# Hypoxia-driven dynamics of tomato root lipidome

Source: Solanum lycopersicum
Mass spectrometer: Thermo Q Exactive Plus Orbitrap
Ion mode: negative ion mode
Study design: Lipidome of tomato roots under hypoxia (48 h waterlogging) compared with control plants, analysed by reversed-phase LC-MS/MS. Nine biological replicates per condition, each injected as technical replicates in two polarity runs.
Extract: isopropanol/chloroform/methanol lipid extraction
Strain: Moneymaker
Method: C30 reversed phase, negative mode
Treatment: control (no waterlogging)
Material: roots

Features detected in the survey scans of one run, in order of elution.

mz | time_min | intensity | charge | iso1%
159.0395 | 22.31 | 1.1e5 | - | -
152.0342 | 22.31 | 1.0e5 | - | -
158.9676 | 22.31 | 1.0e5 | - | -
334.8548 | 22.31 | 9.2e4 | - | -
160.9344 | 22.31 | 9.1e4 | - | -
116.9682 | 22.31 | 8.3e4 | - | -
101.9400 | 22.31 | 7.4e4 | - | -
333.8560 | 22.31 | 7.1e4 | - | -
303.8986 | 22.31 | 6.5e4 | - | -
199.8504 | 22.31 | 6.4e4 | - | -
214.9088 | 22.31 | 6.4e4 | - | -
335.8563 | 22.31 | 6.3e4 | - | -
330.8571 | 22.31 | 6.1e4 | - | -
113.0231 | 22.34 | 3.1e5 | - | -
583.1360 | 22.34 | 1.1e5 | - | -
192.8897 | 22.34 | 8.4e4 | - | -
115.9150 | 22.34 | 7.5e4 | - | -
191.8830 | 22.34 | 5.2e4 | - | -
188.8871 | 22.36 | 1.1e5 | - | -
332.8267 | 22.36 | 1.0e5 | - | -
112.9896 | 22.36 | 9.1e4 | - | -
202.9390 | 22.36 | 5.7e4 | - | -
115.9405 | 22.36 | 5.4e4 | - | -
643.1787 | 22.39 | 2.2e5 | 1 | 57
127.0387 | 22.39 | 1.4e5 | - | -
976.7379 | 22.39 | 9.2e4 | - | -
438.2093 | 22.39 | 9.0e4 | - | -
183.8971 | 22.39 | 8.7e4 | - | -
340.8596 | 22.39 | 6.5e4 | - | -
597.1888 | 22.42 | 4.1e5 | 1 | 44
710.6310 | 22.42 | 1.8e5 | 1 | 65
778.6182 | 22.42 | 1.8e5 | 1 | 49
212.8491 | 22.42 | 7.8e4 | - | -
203.8831 | 22.42 | 6.3e4 | - | -
112.9977 | 22.44 | 1.1e5 | - | -
571.5099 | 22.44 | 9.3e4 | - | -
572.5137 | 22.44 | 6.4e4 | - | -
883.6517 | 22.47 | 7.3e4 | - | -
808.6290 | 22.50 | 2.2e5 | 1 | 52
112.9804 | 22.50 | 1.9e5 | - | -
888.6704 | 22.52 | 1.9e5 | 1 | 52
127.0388 | 22.52 | 1.1e5 | - | -
855.6219 | 22.52 | 8.1e4 | - | -
251.8853 | 22.52 | 6.1e4 | - | -
146.9224 | 22.55 | 2.8e5 | - | -
843.6361 | 22.58 | 3.9e5 | 1 | 54
112.9977 | 22.60 | 9.9e4 | - | -
976.7379 | 22.63 | 2.2e5 | 1 | 71
415.2240 | 22.66 | 1.9e5 | - | -
961.5472 | 22.66 | 6.8e4 | 1 | 74
740.6415 | 22.68 | 2.3e5 | 1 | 50
854.6187 | 22.68 | 1.2e5 | - | -
698.6308 | 22.68 | 1.1e5 | 1 | 47
112.9802 | 22.71 | 1.8e5 | - | -
407.1689 | 22.74 | 1.3e5 | - | -
416.2275 | 22.74 | 5.7e4 | - | -
118.9229 | 22.77 | 3.7e5 | - | -
437.2059 | 22.77 | 3.0e5 | 1 | 27
916.7101 | 22.77 | 2.0e5 | 1 | 64
765.6250 | 22.77 | 1.5e5 | 1 | 64
811.6314 | 22.77 | 1.1e5 | - | -
134.8935 | 22.79 | 4.0e5 | - | -
127.0388 | 22.79 | 1.3e5 | - | -
136.8905 | 22.79 | 1.3e5 | - | -
483.1958 | 22.79 | 6.8e4 | 1 | 41
115.9597 | 22.79 | 6.5e4 | - | -
700.6021 | 22.82 | 1.8e5 | 1 | 58
727.6210 | 22.82 | 1.7e5 | - | -
810.5558 | 22.82 | 1.0e5 | 1 | 56
822.6144 | 22.82 | 6.1e4 | 1 | 60
664.6220 | 22.85 | 2.0e5 | 1 | 42
708.6160 | 22.87 | 5.1e4 | - | -
121.0282 | 22.90 | 3.0e5 | - | -
843.6347 | 22.90 | 7.8e4 | - | -
145.0495 | 22.93 | 4.4e5 | - | -
869.6517 | 22.93 | 7.9e4 | 1 | 67
158.9674 | 22.93 | 6.9e4 | - | -
383.2594 | 22.95 | 4.4e5 | - | -
881.6518 | 22.95 | 2.4e5 | 1 | 76
728.6430 | 22.95 | 1.2e5 | 1 | 48
796.6288 | 22.95 | 7.7e4 | 1 | 47
144.9587 | 22.95 | 6.4e4 | - | -
146.9225 | 22.98 | 2.7e5 | - | -
643.1788 | 22.98 | 1.5e5 | - | -
176.9124 | 22.98 | 9.5e4 | - | -
260.9164 | 22.98 | 8.6e4 | - | -
341.2401 | 22.98 | 6.8e4 | - | -
842.6192 | 22.98 | 5.6e4 | - | -
258.9009 | 23.01 | 2.4e5 | - | -
200.8583 | 23.01 | 1.2e5 | - | -
236.9300 | 23.01 | 8.8e4 | - | -
192.8898 | 23.01 | 8.8e4 | - | -
210.9160 | 23.01 | 8.5e4 | - | -
183.8971 | 23.01 | 7.3e4 | - | -
158.9684 | 23.01 | 6.5e4 | - | -
112.9884 | 23.03 | 2.3e5 | - | -
224.8799 | 23.03 | 2.1e5 | - | -
188.8872 | 23.03 | 1.4e5 | - | -
158.8922 | 23.03 | 1.1e5 | - | -
332.8268 | 23.03 | 1.1e5 | - | -
884.6387 | 23.03 | 9.7e4 | 1 | 44
251.8854 | 23.03 | 8.2e4 | - | -
290.8659 | 23.03 | 7.5e4 | - | -
336.8559 | 23.03 | 7.5e4 | - | -
210.8483 | 23.03 | 6.8e4 | - | -
160.9345 | 23.03 | 6.7e4 | - | -
198.9412 | 23.03 | 6.6e4 | - | -
334.8551 | 23.03 | 6.3e4 | - | -
322.7979 | 23.03 | 6.2e4 | - | -
115.9151 | 23.03 | 6.1e4 | - | -
271.0161 | 23.03 | 5.9e4 | - | -
199.8505 | 23.03 | 5.8e4 | - | -
206.8503 | 23.03 | 5.7e4 | - | -
138.0185 | 23.06 | 3.3e5 | - | -
248.9604 | 23.06 | 2.0e5 | - | -
808.6291 | 23.09 | 2.6e5 | 1 | 52
800.6182 | 23.09 | 2.2e5 | 1 | 51
740.6417 | 23.09 | 1.7e5 | 1 | 46
180.9725 | 23.09 | 9.9e4 | - | -
854.6187 | 23.09 | 8.5e4 | 1 | 67
299.9192 | 23.09 | 6.9e4 | - | -
112.9457 | 23.11 | 2.1e5 | - | -
112.9801 | 23.14 | 1.8e5 | - | -
239.0597 | 23.14 | 5.6e4 | - | -
112.9725 | 23.14 | 5.3e4 | - | -
551.1990 | 23.16 | 4.5e5 | 1 | 26
231.9314 | 23.16 | 3.3e5 | - | -
101.6336 | 23.16 | 1.0e5 | - | -
101.7451 | 23.16 | 5.2e4 | - | -
112.9803 | 23.19 | 1.9e5 | - | -
981.7175 | 23.21 | 7.8e4 | 1 | 53
216.8534 | 23.23 | 4.0e5 | - | -
112.9810 | 23.23 | 1.7e5 | - | -
217.8535 | 23.23 | 1.2e5 | - | -
990.7536 | 23.23 | 6.4e4 | 1 | 35
115.9151 | 23.23 | 6.3e4 | - | -
115.8785 | 23.26 | 5.8e4 | - | -
989.7298 | 23.29 | 5.1e4 | - | -
643.1789 | 23.31 | 1.4e5 | 1 | 64
158.9810 | 23.31 | 5.9e4 | - | -
158.9690 | 23.31 | 5.2e4 | - | -
370.2219 | 23.34 | 4.7e5 | 1 | 25
340.2364 | 23.34 | 4.6e5 | - | -
353.2124 | 23.34 | 1.3e5 | - | -
895.6675 | 23.34 | 1.2e5 | 1 | 68
826.6327 | 23.34 | 1.1e5 | 1 | 53
158.9679 | 23.34 | 7.2e4 | - | -
900.7144 | 23.34 | 6.6e4 | 1 | 69
112.9447 | 23.37 | 1.7e5 | - | -
194.8826 | 23.37 | 6.2e4 | - | -
158.9089 | 23.37 | 5.6e4 | - | -
113.0229 | 23.40 | 3.0e5 | - | -
694.6361 | 23.40 | 2.8e5 | 1 | 44
261.9142 | 23.40 | 1.5e5 | - | -
161.8931 | 23.40 | 1.3e5 | - | -
384.2628 | 23.40 | 1.2e5 | - | -
158.8921 | 23.40 | 1.1e5 | - | -
808.6135 | 23.40 | 5.9e4 | - | -
712.6470 | 23.40 | 5.3e4 | - | -
197.9625 | 23.40 | 5.1e4 | - | -
222.8778 | 23.42 | 4.9e5 | - | -
220.8771 | 23.42 | 3.6e5 | - | -
219.8782 | 23.42 | 3.3e5 | - | -
134.8935 | 23.42 | 3.0e5 | - | -
258.9008 | 23.42 | 2.1e5 | - | -
160.8917 | 23.42 | 2.1e5 | - | -
221.8784 | 23.42 | 2.0e5 | - | -
218.8776 | 23.42 | 2.0e5 | - | -
188.8872 | 23.42 | 1.3e5 | - | -
200.8583 | 23.42 | 1.2e5 | - | -
136.8905 | 23.42 | 1.1e5 | - | -
930.7256 | 23.42 | 1.0e5 | 1 | 47
762.6231 | 23.42 | 9.7e4 | 1 | 40
336.8558 | 23.42 | 8.9e4 | - | -
210.9160 | 23.42 | 8.2e4 | - | -
186.8873 | 23.42 | 8.1e4 | - | -
124.9901 | 23.42 | 6.8e4 | - | -
115.9228 | 23.42 | 6.7e4 | - | -
210.8482 | 23.42 | 5.8e4 | - | -
118.9315 | 23.42 | 5.6e4 | - | -
334.8553 | 23.42 | 5.5e4 | - | -
329.9018 | 23.42 | 5.3e4 | - | -
287.8663 | 23.42 | 5.1e4 | - | -
213.9103 | 23.45 | 1.5e5 | - | -
184.8890 | 23.45 | 1.3e5 | - | -
160.9174 | 23.45 | 1.3e5 | - | -
127.0387 | 23.45 | 1.0e5 | - | -
102.9306 | 23.45 | 8.7e4 | - | -
251.8854 | 23.45 | 7.7e4 | - | -
157.9000 | 23.45 | 7.1e4 | - | -
330.8574 | 23.45 | 6.8e4 | - | -
115.8797 | 23.45 | 6.2e4 | - | -
322.7978 | 23.45 | 5.7e4 | - | -
158.9107 | 23.45 | 5.3e4 | - | -
271.0161 | 23.45 | 5.1e4 | - | -
838.6318 | 23.48 | 2.6e5 | 1 | 60
792.6341 | 23.48 | 1.5e5 | 1 | 51
724.6467 | 23.50 | 4.1e5 | 1 | 52
131.0338 | 23.50 | 2.6e5 | - | -
883.6672 | 23.66 | 2.4e5 | 1 | 59
